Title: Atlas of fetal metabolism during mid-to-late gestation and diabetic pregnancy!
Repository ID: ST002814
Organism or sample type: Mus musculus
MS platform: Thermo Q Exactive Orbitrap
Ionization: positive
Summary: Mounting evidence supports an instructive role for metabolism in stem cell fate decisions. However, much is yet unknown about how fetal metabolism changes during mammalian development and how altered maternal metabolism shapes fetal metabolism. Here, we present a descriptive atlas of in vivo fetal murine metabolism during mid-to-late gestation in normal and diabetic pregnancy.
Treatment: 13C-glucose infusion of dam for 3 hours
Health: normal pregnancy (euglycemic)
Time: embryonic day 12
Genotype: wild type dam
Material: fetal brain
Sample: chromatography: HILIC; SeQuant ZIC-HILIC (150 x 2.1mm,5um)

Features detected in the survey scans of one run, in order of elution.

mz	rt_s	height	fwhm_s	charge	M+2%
85.028	180	3.0e4	57	-	-
256.058	180	2.7e4	60	-	-
154.061	180	2.4e4	38	-	-
876.556	180	2.0e4	22	-	-
169.085	180	1.5e4	22	-	-
282.156	183	1.3e5	57	-	-
212.128	183	9.7e4	63	-	-
232.193	183	5.5e4	41	-	-
282.345	183	4.6e4	35	-	-
206.081	183	3.7e4	25	-	-
234.200	183	2.5e4	44	-	-
206.066	183	2.4e4	111	-	-
148.133	183	2.2e4	19	-	-
234.066	183	2.2e4	34	-	-
813.613	183	2.0e4	16	-	-
104.043	183	1.8e4	105	-	-
104.082	183	1.7e4	25	-	-
118.123	183	1.5e4	22	-	-
220.154	186	1.3e5	41	-	-
212.084	186	7.9e4	60	-	-
220.127	186	7.5e4	51	-	-
232.142	186	4.7e4	44	-	-
232.248	186	4.3e4	35	-	-
165.086	186	3.8e4	47	-	-
280.314	186	3.5e4	38	-	-
217.082	186	3.3e4	66	-	-
224.185	186	2.7e4	121	-	-
211.144	186	2.5e4	57	-	-
377.144	186	2.4e4	31	-	-
234.256	186	2.1e4	22	-	-
764.595	186	2.0e4	13	-	-
194.138	186	1.9e4	105	-	-
113.071	186	1.8e4	38	-	-
260.159	186	1.7e4	28	-	-
71.085	186	1.6e4	19	-	-
282.230	189	1.6e5	22	1	-
246.114	189	1.1e5	51	-	-
283.103	189	9.6e4	38	-	-
151.061	189	6.2e4	35	-	-
232.117	189	4.7e4	44	-	-
